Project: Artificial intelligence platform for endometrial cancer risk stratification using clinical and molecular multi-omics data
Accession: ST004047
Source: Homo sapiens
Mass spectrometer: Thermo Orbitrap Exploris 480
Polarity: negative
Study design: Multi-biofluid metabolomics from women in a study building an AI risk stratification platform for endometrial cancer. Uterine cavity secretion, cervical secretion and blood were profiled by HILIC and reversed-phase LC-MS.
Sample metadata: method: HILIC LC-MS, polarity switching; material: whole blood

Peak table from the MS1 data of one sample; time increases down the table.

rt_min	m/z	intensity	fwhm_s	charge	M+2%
7.45	731.031	3.8e6	3	-	-
7.45	354.021	3.3e6	2	-	-
7.45	448.990	3.0e6	4	-	-
7.45	239.017	2.5e6	4	-	-
7.45	175.072	2.3e6	44	-	-
7.45	87.009	2.1e6	5	-	-
7.45	300.005	2.0e6	3	-	-
7.45	530.031	2.0e6	2	-	-
7.45	85.030	1.8e6	3	-	-
7.45	157.062	1.7e6	93	-	-
7.45	693.084	1.2e6	3	-	-
7.47	439.032	7.3e6	5	1	-
7.47	315.041	6.6e6	6	-	-
7.47	597.021	4.2e6	4	-	-
7.47	521.035	3.6e6	5	-	-
7.47	99.006	3.0e6	3	-	-
7.47	373.003	2.2e6	4	-	-
7.47	347.040	1.7e6	6	-	-
7.47	255.060	1.5e6	14	-	-
7.47	737.048	9.8e5	3	1	-
7.48	603.038	1.6e6	6	1	-
7.48	369.022	6.9e5	5	-	-
7.48	813.033	6.7e5	3	-	-
7.49	469.029	2.5e6	15	1	-
7.49	213.002	2.0e6	5	-	-
7.49	73.030	8.2e5	25	-	-
7.49	116.072	8.1e5	39	-	-
7.49	509.022	7.4e5	12	-	-
7.49	307.078	6.8e5	5	-	-
7.49	377.008	6.1e5	5	-	-
7.49	537.009	5.5e5	7	-	-
7.49	171.027	5.0e5	17	-	-
7.49	343.002	4.4e5	3	-	-
7.50	111.009	5.9e6	6	-	-
7.50	223.020	4.8e6	15	-	-
7.50	295.005	3.2e6	5	1	-
7.50	116.929	2.1e6	7	-	-
7.50	398.990	1.5e6	5	1	-
7.50	96.969	1.3e6	3	-	-
7.50	410.987	1.3e6	19	-	-
7.50	316.987	1.2e6	5	-	-
7.50	127.001	1.1e6	10	-	-
7.51	277.042	1.2e6	15	-	-
7.51	492.990	8.4e5	15	1	-
7.51	480.993	7.1e5	5	-	-
7.51	633.035	6.8e5	7	-	-
7.51	819.873	4.8e5	10	-	-
7.52	154.062	3.2e6	14	1	-
7.52	551.032	9.9e5	13	-	-
7.52	574.993	8.2e5	18	1	-
7.52	279.057	7.1e5	19	-	-
7.52	656.996	7.0e5	17	-	-
7.52	165.040	5.0e5	146	-	-
7.53	387.026	6.4e6	15	1	-
7.53	195.051	2.1e6	21	1	-
7.53	181.009	1.5e6	21	-	-
7.54	99.006	3.0e6	36	1	-
7.54	306.027	8.6e5	13	-	-
7.54	427.020	6.1e5	17	-	-
7.54	485.003	4.8e5	7	-	-
7.54	403.000	4.8e5	14	-	-
7.55	156.991	1.9e6	21	-	-
7.55	215.033	1.7e6	3	-	-
7.55	345.016	1.1e6	18	-	-
7.55	328.984	1.1e6	19	-	-
7.55	103.040	1.0e6	9	-	-
7.55	116.972	9.3e5	6	-	-
7.55	167.021	5.3e5	5	-	-
7.55	417.038	4.8e5	7	1	-
7.56	145.062	9.7e5	16	-	-
7.56	141.010	8.6e5	16	-	-
7.56	128.035	6.6e5	93	-	-
7.56	476.989	4.5e5	11	-	-
7.58	197.054	3.1e6	30	1	-
7.59	75.009	8.7e5	11	-	-
7.59	74.025	8.2e5	11	-	-
7.59	80.917	6.6e5	8	-	-
7.59	498.970	5.0e5	11	-	-
7.61	364.961	3.1e6	26	1	-
7.61	446.964	1.7e6	28	1	-
7.61	200.955	1.6e6	26	-	-
7.61	260.976	1.1e6	25	-	-
7.61	298.932	7.0e5	28	-	-
7.61	380.935	4.4e5	27	-	-
7.62	282.958	6.3e6	25	-	-
7.62	550.949	6.4e5	36	-	-
7.62	78.919	5.5e5	10	-	-
7.63	127.001	8.8e5	17	-	-
7.63	528.967	8.4e5	29	-	-
7.64	246.981	1.0e6	27	-	-
7.65	468.946	5.7e5	29	-	-
7.66	182.032	1.1e6	82	-	-
7.66	88.040	7.4e5	3	-	-
7.67	178.973	4.1e6	31	1	-
7.67	75.009	8.3e5	4	-	-
7.67	632.952	5.5e5	41	-	-
7.72	88.040	8.3e5	13	-	-
7.74	117.067	1.2e6	37	-	-
7.74	101.024	5.1e5	28	-	-
7.76	116.929	2.1e6	13	-	-
7.79	342.895	7.9e5	27	-	-
7.79	424.899	6.3e5	29	-	-
7.79	198.918	4.8e5	27	-	-
7.80	75.009	8.4e5	13	-	-
7.80	260.892	8.4e5	28	-	-
7.83	216.929	5.9e5	25	-	-
7.83	506.902	4.9e5	31	-	-
7.88	74.025	8.9e5	25	-	-
7.90	80.917	7.3e5	20	-	-
7.92	116.929	2.2e6	30	-	-
7.92	307.151	7.7e5	8	1	-
7.95	75.009	8.8e5	10	-	-
7.95	73.030	6.4e5	7	-	-
8.01	78.919	7.0e5	25	-	-
8.04	103.040	1.1e6	5	-	-
8.06	73.030	6.3e5	14	-	-
8.08	293.135	5.3e5	7	-	-
8.09	88.040	7.2e5	34	-	-
8.09	78.919	6.7e5	10	-	-
8.11	103.040	1.2e6	4	-	-
8.20	307.151	5.9e5	7	-	-
8.24	75.009	9.0e5	10	-	-
8.26	78.919	6.5e5	3	-	-
8.29	215.033	1.2e6	5	-	-
8.29	78.919	6.2e5	11	-	-
8.29	116.972	4.8e5	3	-	-
8.32	101.024	4.9e5	10	-	-
8.35	73.029	6.1e5	3	-	-
8.37	103.040	1.2e6	9	-	-
8.38	75.009	9.4e5	3	-	-
8.39	73.029	5.9e5	2	-	-
8.40	78.959	4.3e6	3	-	-
8.40	134.895	4.8e5	13	-	-
8.42	116.929	1.9e6	7	-	-
8.48	73.030	6.2e5	14	-	-
8.55	78.959	4.4e6	9	-	-
8.55	75.009	9.8e5	9	-	-
8.59	78.959	4.1e6	12	-	-
8.59	78.919	6.5e5	9	-	-
8.63	80.917	7.0e5	25	-	-
8.65	215.033	9.1e5	7	-	-
8.65	73.030	6.4e5	3	-	-
8.66	88.040	7.6e5	20	-	-
8.67	75.009	1.1e6	7	-	-
8.72	116.072	7.5e5	7	-	-
8.73	75.009	1.2e6	5	-	-
8.74	73.030	6.8e5	6	-	-
8.75	116.072	7.6e5	3	-	-
8.76	78.919	7.7e5	11	-	-
8.76	143.916	5.2e5	88	-	-
8.77	80.917	8.6e5	13	-	-
8.78	75.009	1.1e6	4	-	-
8.79	116.929	1.3e6	8	-	-
8.82	74.025	9.7e5	44	-	-
8.82	147.030	6.2e5	87	-	-
8.83	78.959	2.6e6	10	-	-
8.83	78.919	7.6e5	8	-	-
8.83	101.024	5.5e5	21	-	-
8.83	135.030	5.2e5	143	-	-
8.84	96.970	4.1e6	34	-	-
8.84	133.014	1.4e6	77	-	-
8.84	283.130	9.4e5	77	-	-
8.84	88.040	7.9e5	3	-	-
8.84	212.093	4.4e5	147	-	-
8.85	117.067	7.8e5	28	-	-
8.86	342.000	5.3e6	13	1	-
8.86	300.005	3.8e6	13	1	-
8.86	307.151	5.5e5	9	1	-
8.87	75.009	1.3e6	5	-	-
8.87	315.041	1.3e6	32	1	-
8.87	73.030	6.9e5	9	-	-
8.87	179.056	5.8e5	117	-	-
8.87	213.086	5.4e5	11	1	-
8.87	226.976	5.2e5	11	-	-
8.88	256.015	6.8e5	13	1	-
8.89	87.009	4.9e5	19	-	-
8.90	174.041	6.3e5	67	1	-
8.93	191.020	2.4e6	72	-	-
8.96	78.959	2.2e6	3	-	-
8.97	73.029	6.4e5	19	-	-
9.01	74.025	9.1e5	7	-	-
9.05	78.959	2.0e6	27	-	-
9.06	173.104	6.3e6	9	1	-
9.06	255.107	8.7e5	9	1	-
9.08	103.040	2.3e6	66	-	-
9.08	75.009	1.3e6	13	-	-
9.08	74.025	9.7e5	9	-	-
9.08	88.040	8.7e5	15	-	-
9.08	116.072	7.6e5	15	-	-
9.08	130.087	4.6e5	37	-	-
9.13	101.024	4.6e5	9	-	-
9.16	116.928	1.2e6	4	-	-
9.16	187.120	5.7e5	9	1	-
9.17	327.181	3.1e6	76	1	-
9.17	309.171	2.2e6	82	-	-
9.17	236.105	6.9e5	86	1	-
9.17	221.155	5.2e5	98	1	-
9.18	293.176	7.7e5	88	-	-
9.19	313.186	8.5e5	9	1	-
9.19	230.076	6.7e5	9	1	-
